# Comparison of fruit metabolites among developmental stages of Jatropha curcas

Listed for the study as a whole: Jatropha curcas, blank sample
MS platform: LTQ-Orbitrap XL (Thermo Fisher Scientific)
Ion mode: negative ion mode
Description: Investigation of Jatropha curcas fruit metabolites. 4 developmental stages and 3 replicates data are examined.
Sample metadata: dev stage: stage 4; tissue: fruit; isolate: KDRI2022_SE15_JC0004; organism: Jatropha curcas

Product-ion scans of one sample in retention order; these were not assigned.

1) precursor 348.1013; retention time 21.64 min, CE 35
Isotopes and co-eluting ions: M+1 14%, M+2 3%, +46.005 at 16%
[304.024, 85], [207.047, 100]

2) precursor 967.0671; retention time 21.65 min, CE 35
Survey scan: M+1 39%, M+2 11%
[957.112, 6], [948.815, 100], [947.512, 8], [945.643, 11], [934.847, 51], [904.977, 56], [886.882, 18], [824.947, 5], [804.000, 9], [796.725, 15], [735.047, 9], [679.361, 9], [633.075, 9], [571.219, 7], [494.860, 6], [318.993, 8]

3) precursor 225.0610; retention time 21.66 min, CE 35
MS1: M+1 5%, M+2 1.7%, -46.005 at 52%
[207.016, 18], [178.972, 100], [161.123, 1]

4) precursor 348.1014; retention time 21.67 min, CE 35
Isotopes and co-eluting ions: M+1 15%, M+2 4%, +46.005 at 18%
[304.065, 85], [207.100, 100]

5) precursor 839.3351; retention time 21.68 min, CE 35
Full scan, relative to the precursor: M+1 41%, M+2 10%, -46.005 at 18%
[830.056, 1], [821.290, 1], [809.221, 1], [793.250, 100], [778.253, 1], [767.596, 2], [713.234, 2], [602.579, 1], [599.641, 2], [352.125, 1]

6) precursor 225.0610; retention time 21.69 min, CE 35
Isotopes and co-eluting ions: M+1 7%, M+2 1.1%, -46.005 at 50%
[207.141, 20], [178.982, 100]

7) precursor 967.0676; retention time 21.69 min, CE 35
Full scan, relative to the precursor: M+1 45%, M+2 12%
[948.757, 100], [945.513, 16], [934.723, 13], [905.277, 9], [904.481, 5], [886.816, 12], [770.769, 10], [667.012, 9], [615.211, 9], [601.289, 12], [485.271, 5], [461.339, 10], [459.217, 5], [415.300, 10], [387.252, 6], [353.712, 8], [301.887, 10]

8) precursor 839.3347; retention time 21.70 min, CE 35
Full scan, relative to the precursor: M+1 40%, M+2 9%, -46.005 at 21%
[830.097, 1], [821.236, 4], [809.289, 2], [799.427, 2], [793.216, 100], [791.161, 2], [614.218, 1], [329.120, 1]

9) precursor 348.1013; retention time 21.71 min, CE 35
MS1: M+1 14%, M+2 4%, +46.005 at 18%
[304.074, 83], [207.032, 100]

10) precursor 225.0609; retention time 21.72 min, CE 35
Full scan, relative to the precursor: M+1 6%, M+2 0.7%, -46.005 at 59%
[207.009, 24], [179.051, 100]

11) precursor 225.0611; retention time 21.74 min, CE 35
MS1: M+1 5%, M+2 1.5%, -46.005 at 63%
[207.001, 23], [178.942, 100]

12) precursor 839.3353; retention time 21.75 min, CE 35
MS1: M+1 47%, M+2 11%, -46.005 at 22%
[825.054, 1], [821.130, 5], [793.172, 100], [791.344, 2], [751.868, 1], [677.314, 2], [669.109, 1], [635.247, 1], [621.248, 1], [601.529, 2], [550.170, 1], [532.855, 2], [465.158, 2]
